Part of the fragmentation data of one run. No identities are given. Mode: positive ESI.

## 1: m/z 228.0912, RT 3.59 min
above 60% of base peak: 89.043
25-60%: 228.090 61.012
5-25%: 186.958 181.953 163.943 128.952 105.936 58.066 57.071 55.935
below 5%: 183.115 169.211 140.923 139.998 55.055

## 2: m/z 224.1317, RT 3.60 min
above 60% of base peak: 224.131 93.071
25-60%: 165.057 79.055
5-25%: 155.977 121.067 119.051 95.050 91.056 60.082 58.066
below 5%: 200.976 177.959 137.966 113.965 105.046 77.040 53.040

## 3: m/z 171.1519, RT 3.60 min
above 60% of base peak: 171.152 89.072 72.045
25-60%: 83.087
5-25%: 148.980 130.968 89.941 55.055
below 5%: 107.951 89.906 71.930 70.912 53.982

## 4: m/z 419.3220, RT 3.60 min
above 60% of base peak: 149.025 71.087
25-60%: 85.102 57.071
5-25%: 127.150 86.098
below 5%: 339.229 307.765 167.038 136.078 121.030 84.082 84.046 72.082 70.066

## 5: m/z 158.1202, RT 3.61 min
above 60% of base peak: 112.114 55.935
25-60%: 135.947 128.953 86.098 72.938 56.051
5-25%: 158.120 153.958 146.963 130.067 125.004 107.952 102.056 90.949 88.970 70.066 69.071

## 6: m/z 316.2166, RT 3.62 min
above 60% of base peak: 102.093
25-60%: 316.216
5-25%: 123.119 86.098 84.082 81.071 62.061
below 5%: 203.131 199.184 139.113 128.109 121.103 115.041 95.087 72.082 69.071 67.055 58.066

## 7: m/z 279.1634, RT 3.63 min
above 60% of base peak: 149.025
5-25%: 219.060 201.050
below 5%: 205.088 124.089 121.030 70.066 57.071

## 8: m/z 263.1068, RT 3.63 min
above 60% of base peak: 157.078 120.082 116.072
25-60%: 175.089 158.062 130.067 70.066
5-25%: 263.107 245.095 221.094 217.100 203.084 132.046
below 5%: 242.722 103.055 86.098 81.085 78.919

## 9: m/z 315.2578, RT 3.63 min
above 60% of base peak: 203.131 139.114 121.103
25-60%: 259.193 93.071 81.071 69.071
5-25%: 185.120 149.098 102.093 97.102 97.066 95.087 86.098 83.050 79.055 72.082 57.071

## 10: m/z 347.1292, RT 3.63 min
above 60% of base peak: 347.129
25-60%: 241.101 86.098
5-25%: 329.117 301.122 287.106 269.097 268.101 226.090 201.126 182.084 164.073 142.169 138.057 120.046 92.051 87.101 72.082

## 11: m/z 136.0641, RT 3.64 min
above 60% of base peak: 136.064
25-60%: 91.055
5-25%: 119.037 118.067
below 5%: 119.051 94.067 94.041

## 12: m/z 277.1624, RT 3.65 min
above 60% of base peak: 118.070 70.066
25-60%: 277.161
5-25%: 61.012
below 5%: 231.154

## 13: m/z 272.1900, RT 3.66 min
above 60% of base peak: 272.189 58.066
5-25%: 133.034 123.119 84.082 81.071
below 5%: 257.773 127.881 124.837 115.041 95.087 67.056 65.027 51.018

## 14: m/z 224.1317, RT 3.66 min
above 60% of base peak: 224.131 93.071
25-60%: 165.057
5-25%: 164.073 121.066 119.051 95.050 91.055 79.055 60.082 58.066
below 5%: 200.975 155.977 141.961 113.966 105.046 103.055 77.039

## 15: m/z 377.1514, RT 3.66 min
above 60% of base peak: 377.150 243.091
25-60%: 172.089
5-25%: 216.079 200.085 198.069 99.045 69.035 57.035
below 5%: 86.097 81.035 75.045 73.029 71.050 71.014 70.066 61.029 53.040

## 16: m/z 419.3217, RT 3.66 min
above 60% of base peak: 149.025 71.087
25-60%: 85.102 57.071
5-25%: 127.150 86.097
below 5%: 156.166 121.030 92.987 80.931 70.066 57.027

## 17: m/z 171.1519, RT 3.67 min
above 60% of base peak: 171.152 89.072 72.045
25-60%: 83.087
5-25%: 148.979 130.968 89.941 55.055
below 5%: 125.098 111.082 111.046 93.097 93.072 86.097 79.055 72.082

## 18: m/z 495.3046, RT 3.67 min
above 60% of base peak: 495.303
25-60%: 225.094 155.120 112.114 100.077 84.082
5-25%: 466.276 271.100 253.089 213.093 120.082 113.073 110.098 98.098 72.082 70.066 58.066 56.051

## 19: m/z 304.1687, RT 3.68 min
above 60% of base peak: 72.082
25-60%: 205.100 188.073 159.094 146.062 113.061
5-25%: 304.171 287.142 203.158 193.143 170.061 144.083 135.941 132.083 130.067 121.030 120.083 55.055

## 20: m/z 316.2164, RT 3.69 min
above 60% of base peak: 102.093
25-60%: 316.216
5-25%: 203.130 123.119 121.103 115.041 93.071 86.098 84.082 81.071 62.061 58.066
below 5%: 204.135 139.114 128.108 72.082 69.071 67.055

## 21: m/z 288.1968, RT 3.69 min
above 60% of base peak: 72.082
25-60%: 171.115 143.120 129.104
5-25%: 189.126 157.099 132.104 118.088 86.098 55.055
below 5%: 288.196 112.066 90.942 81.071 67.055

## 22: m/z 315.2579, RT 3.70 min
above 60% of base peak: 203.130 139.114 121.103
25-60%: 259.193 93.071 81.071 69.071
5-25%: 194.066 185.120 102.093 97.102 97.066 95.087 91.056 86.098 79.055 70.066 55.055

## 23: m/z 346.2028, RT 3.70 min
above 60% of base peak: 86.098 72.082
25-60%: 215.106 201.126 187.110
5-25%: 247.132 229.122 183.115 156.104 142.089 132.104 127.089 113.109 88.041 84.082 70.066 55.055
below 5%: 128.072

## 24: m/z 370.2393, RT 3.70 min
above 60% of base peak: 370.238 110.073
5-25%: 324.234 156.079 95.062 93.046 83.061
below 5%: 112.088 111.057 95.087 86.098 81.071

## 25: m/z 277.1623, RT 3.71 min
above 60% of base peak: 118.070 70.066
25-60%: 277.161
5-25%: 231.153 61.012
below 5%: 249.202 92.107 79.055 64.955 57.964 56.958

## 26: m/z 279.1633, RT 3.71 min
above 60% of base peak: 149.025
5-25%: 219.060 204.047 201.049
below 5%: 173.054 156.013 124.089 121.030 108.045 92.051 57.071

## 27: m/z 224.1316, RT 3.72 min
above 60% of base peak: 224.131 93.071
25-60%: 165.057
5-25%: 155.977 121.067 119.051 91.056 79.055 60.082 58.066
below 5%: 200.975 177.958 141.960 113.965 105.046 103.056 95.050 77.039

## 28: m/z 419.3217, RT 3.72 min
above 60% of base peak: 149.025 71.087
25-60%: 85.102 57.071
5-25%: 127.150 72.082 70.066
below 5%: 385.424 356.129 316.153 285.332 213.901 162.027 121.030 86.097 84.082

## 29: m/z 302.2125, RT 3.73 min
above 60% of base peak: 72.082
25-60%: 171.115 143.120 86.098
5-25%: 203.141 185.131 159.094 157.135 132.104 55.055
below 5%: 120.003 119.993 76.020

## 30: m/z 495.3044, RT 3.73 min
above 60% of base peak: 495.303
25-60%: 225.094 112.114 100.077 84.082
5-25%: 466.276 271.100 253.089 213.094 155.120 113.073 110.098 98.098 72.082 70.066 58.066 56.050
below 5%: 452.260

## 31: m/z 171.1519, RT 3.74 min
above 60% of base peak: 171.151 89.072 72.045
25-60%: 83.087
5-25%: 148.979 130.968 89.941 55.055
below 5%: 111.046 72.082

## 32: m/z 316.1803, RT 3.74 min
above 60% of base peak: 102.093
25-60%: 81.071
5-25%: 259.194 204.133 203.130 140.116 139.114 128.109 123.118 121.103 115.040 95.087 93.071 86.098 84.082 69.071 57.071 55.055

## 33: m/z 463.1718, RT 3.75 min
above 60% of base peak: 300.138 157.078
25-60%: 158.086 130.067 70.066
5-25%: 317.098 202.035 185.074 174.040 173.130 130.052 116.072 88.040 86.097 84.082 84.046 72.082
below 5%: 176.055

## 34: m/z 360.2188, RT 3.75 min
above 60% of base peak: 72.082
25-60%: 229.121 201.126 86.098
5-25%: 243.137 197.131 132.104 102.093 102.056 84.045 70.066 55.055
below 5%: 261.148 245.132 218.928 183.115 120.082 84.082

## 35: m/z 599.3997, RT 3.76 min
above 60% of base peak: 102.093
25-60%: 84.082
5-25%: 599.399 304.295 232.753 216.126 208.842 202.109 145.051 128.109 123.119 115.041 86.098 81.071 70.066
below 5%: 364.782 243.237 159.067

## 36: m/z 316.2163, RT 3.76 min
above 60% of base peak: 102.093
25-60%: 316.217
5-25%: 259.193 204.135 203.131 139.114 123.118 121.103 115.040 95.087 86.098 84.082 81.071 79.055 72.082 69.071 55.055
below 5%: 62.061

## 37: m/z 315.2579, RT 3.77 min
above 60% of base peak: 203.131 121.103
25-60%: 259.193 139.113 93.071 81.071 69.071
5-25%: 157.125 149.098 111.119 111.057 102.093 97.102 97.066 95.087 79.055 67.055 55.055

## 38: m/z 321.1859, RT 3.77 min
above 60% of base peak: 196.100 184.099 138.093
25-60%: 124.077
5-25%: 136.078
below 5%: 176.191 164.073 152.073 142.015 123.048 70.066 51.964

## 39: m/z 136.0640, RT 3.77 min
above 60% of base peak: 136.064
25-60%: 91.055
5-25%: 119.037 118.067
below 5%: 121.984 119.051 94.067

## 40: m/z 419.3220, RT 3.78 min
above 60% of base peak: 149.025 71.087
25-60%: 85.102 57.071
5-25%: 127.150 86.098
below 5%: 353.027 297.765 267.033 260.221 247.944 185.167 180.189 167.036 166.795 79.104 72.082 70.066

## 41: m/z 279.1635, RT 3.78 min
above 60% of base peak: 149.025
5-25%: 219.060 204.046 201.049 124.089 57.071
below 5%: 173.054 156.013 121.030 108.046 92.051 81.071 58.066

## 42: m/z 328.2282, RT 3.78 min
above 60% of base peak: 70.066
5-25%: 328.228 229.157 215.142 211.147 197.132 183.152 164.074 86.098 72.082
below 5%: 307.887 181.999 155.114 148.921 133.123 69.020

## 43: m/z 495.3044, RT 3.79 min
above 60% of base peak: 495.303
25-60%: 155.120 112.114 100.077 84.082
5-25%: 466.277 253.089 225.095 213.094 129.140 113.072 110.098 98.098 86.098 72.082 70.066 58.066 56.050

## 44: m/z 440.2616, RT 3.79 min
above 60% of base peak: 440.260 206.120 147.046
25-60%: 294.222 119.051 107.051 72.082
5-25%: 277.195 223.148 149.062 120.083 91.055 70.066
below 5%: 218.121 112.114 100.077 84.045 58.066

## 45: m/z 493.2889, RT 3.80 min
above 60% of base peak: 493.288
25-60%: 265.089 155.120 120.059 119.051 98.098 91.055
5-25%: 450.245 251.074 229.206 117.035 113.072 112.113 100.077 86.098 84.082 72.082 70.066

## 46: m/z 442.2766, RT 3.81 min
above 60% of base peak: 442.276 206.120 107.051 72.082
5-25%: 425.249 277.195 276.211 220.136 205.136 149.062 112.114 100.077
below 5%: 294.221 84.082 58.066

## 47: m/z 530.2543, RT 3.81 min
above 60% of base peak: 86.098
25-60%: 512.242 84.046 74.061
5-25%: 484.245 243.137 215.142 198.115 197.131 170.120 169.063 152.109 130.052 102.056 96.046 72.082 70.066 56.050

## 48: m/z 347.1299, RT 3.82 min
above 60% of base peak: 347.128
5-25%: 301.123 299.096 287.107 269.096 241.100 227.085 226.089 213.104 198.094 182.084 138.057 137.062 120.046 92.051 86.098 72.082 67.055

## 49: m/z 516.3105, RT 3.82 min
above 60% of base peak: 86.098 72.082
5-25%: 399.229 328.191 304.155 213.163 187.074 185.168 159.079 118.088 70.066 55.055
below 5%: 312.234 300.160 286.143 229.120 189.126 141.069

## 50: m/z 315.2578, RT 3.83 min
above 60% of base peak: 203.131
25-60%: 259.194 139.114 121.103 93.071 81.071 69.071
5-25%: 185.120 149.098 107.087 102.093 97.102 97.066 95.087 83.050 79.055 67.055 55.055

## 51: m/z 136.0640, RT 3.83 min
above 60% of base peak: 136.064
25-60%: 91.055
5-25%: 119.037 118.067
below 5%: 119.051 94.066 94.041

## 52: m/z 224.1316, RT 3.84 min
above 60% of base peak: 224.131 93.071
25-60%: 165.057
5-25%: 155.977 121.066 119.051 91.056 79.055 60.082 58.066
below 5%: 200.975 141.961 137.966 113.965 96.939 95.050 77.039 53.040

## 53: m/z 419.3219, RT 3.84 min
above 60% of base peak: 149.025 71.087 57.071
25-60%: 85.102
5-25%: 127.150 121.030 86.098 72.082
below 5%: 167.037 84.082 70.066 61.952

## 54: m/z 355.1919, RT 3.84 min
above 60% of base peak: 124.077 88.077
25-60%: 232.121 214.110 86.061
5-25%: 355.189 319.169 319.133 263.106 232.100 211.147 204.105 196.099 148.078 136.077 112.077 86.098 70.066

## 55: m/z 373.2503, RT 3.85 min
above 60% of base peak: 143.120 72.082
25-60%: 203.142 171.115 132.104 86.098
5-25%: 330.871 242.153 157.136 131.118 106.122 86.978 70.066 55.055

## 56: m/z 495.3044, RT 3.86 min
above 60% of base peak: 495.303
25-60%: 225.093 155.120 112.113 100.077 84.082
5-25%: 466.277 271.099 253.089 213.094 211.078 120.082 113.073 98.098 86.098 72.082 70.066 58.066

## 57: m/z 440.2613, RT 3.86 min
above 60% of base peak: 440.260 206.120 147.046 72.082
25-60%: 294.221 119.051 107.050
5-25%: 277.195 167.072 149.061 100.078 91.056 86.098 70.066 54.976
below 5%: 64.069

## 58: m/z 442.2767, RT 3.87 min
above 60% of base peak: 442.276 206.120 107.051 72.082
25-60%: 205.137
5-25%: 277.194 276.210 220.137 149.062 112.114
below 5%: 425.248 294.221 223.146 100.077 84.082 58.066

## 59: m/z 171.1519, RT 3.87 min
above 60% of base peak: 171.152 89.072 72.045
25-60%: 83.087
5-25%: 148.979 130.969 125.098 100.113 89.941 55.055
below 5%: 130.855 116.098 111.082 93.071 71.930

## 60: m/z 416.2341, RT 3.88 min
above 60% of base peak: 416.233 202.110 145.052
25-60%: 216.126 123.119 102.093 99.045 84.082 81.071
5-25%: 159.068 115.041 101.025 95.087 86.097 72.082 70.066 67.055 58.066

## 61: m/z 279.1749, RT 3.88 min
above 60% of base peak: 86.098
25-60%: 149.025
5-25%: 219.060 201.050 120.083 69.071
below 5%: 279.173 204.047 166.089 124.089 121.030 108.046 92.051 57.071

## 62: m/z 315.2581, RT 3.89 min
above 60% of base peak: 203.131
25-60%: 259.194 139.114 121.103 81.071 69.071
5-25%: 185.120 157.125 111.119 97.103 97.066 95.087 93.071 86.098 79.055 67.055 57.071 55.055

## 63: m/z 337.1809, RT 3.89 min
above 60% of base peak: 138.093
25-60%: 200.095 196.100
5-25%: 337.180 182.083 168.068 136.078 124.078 122.062
below 5%: 164.073 150.057 148.078 140.072 139.052 123.069 123.046 120.082 72.082

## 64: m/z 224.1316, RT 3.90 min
above 60% of base peak: 224.131 93.071
25-60%: 165.057 79.055
5-25%: 155.977 121.067 119.051 95.050 91.055 60.082 58.066
below 5%: 200.976 177.959 159.970 113.965 103.056 97.970 77.040

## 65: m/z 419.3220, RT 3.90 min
above 60% of base peak: 149.026 71.087
25-60%: 85.102 57.071
5-25%: 86.098 72.082
below 5%: 306.876 221.012 197.012 127.150 124.078 121.031 116.017 113.065 97.901 84.082 77.018 70.066

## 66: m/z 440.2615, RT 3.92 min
above 60% of base peak: 440.261 147.046
25-60%: 206.120 204.105 119.051 72.082
5-25%: 294.221 277.195 203.121 149.062 112.114 107.051 91.056 86.098
below 5%: 423.235 274.196 223.147 70.066

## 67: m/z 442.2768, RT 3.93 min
above 60% of base peak: 442.276 206.120 107.051 72.082
5-25%: 425.249 220.136 205.137 149.062 112.114 100.077
below 5%: 294.221 277.195 276.211 121.066 84.082 70.066 58.066

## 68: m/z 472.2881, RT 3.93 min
above 60% of base peak: 472.287 206.120 137.062 72.082
25-60%: 236.131 107.051
5-25%: 455.258 235.148 205.136 179.072 149.062 112.114 100.077 98.085 70.066
below 5%: 276.210 86.097 84.082

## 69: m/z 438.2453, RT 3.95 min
above 60% of base peak: 147.046
25-60%: 438.244 292.205 204.105 72.082
5-25%: 275.179 274.195 203.121 119.051 91.056
below 5%: 317.155 299.145 257.132 224.097 221.132 112.114

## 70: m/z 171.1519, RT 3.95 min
above 60% of base peak: 171.152 89.072 72.045
25-60%: 83.087
5-25%: 148.979 130.968 111.082 89.941 55.055
below 5%: 125.098 111.046 107.087 100.114 93.071 90.969 86.097 79.055 58.066

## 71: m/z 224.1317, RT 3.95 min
above 60% of base peak: 224.131 93.071
25-60%: 165.057 79.055
5-25%: 121.067 119.051 95.050 91.055 60.082 58.066
below 5%: 200.976 177.958 161.833 155.976 114.950 113.965 77.040 53.040

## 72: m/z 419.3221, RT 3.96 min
above 60% of base peak: 149.025 71.087
25-60%: 85.102 57.071
5-25%: 127.150 86.098
below 5%: 396.334 341.820 296.986 222.087 199.907 167.038 121.030 72.082

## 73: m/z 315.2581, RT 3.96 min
above 60% of base peak: 203.131
25-60%: 259.194 139.114 121.103 93.071 81.071 69.071
5-25%: 185.119 149.098 111.118 107.087 97.102 97.066 86.097 83.050 79.055 67.055 55.055

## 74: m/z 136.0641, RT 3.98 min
above 60% of base peak: 136.064
25-60%: 91.056
5-25%: 119.037 118.067
below 5%: 119.051 53.940

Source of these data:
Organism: Mus musculus
Acquired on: Q Exactive
Study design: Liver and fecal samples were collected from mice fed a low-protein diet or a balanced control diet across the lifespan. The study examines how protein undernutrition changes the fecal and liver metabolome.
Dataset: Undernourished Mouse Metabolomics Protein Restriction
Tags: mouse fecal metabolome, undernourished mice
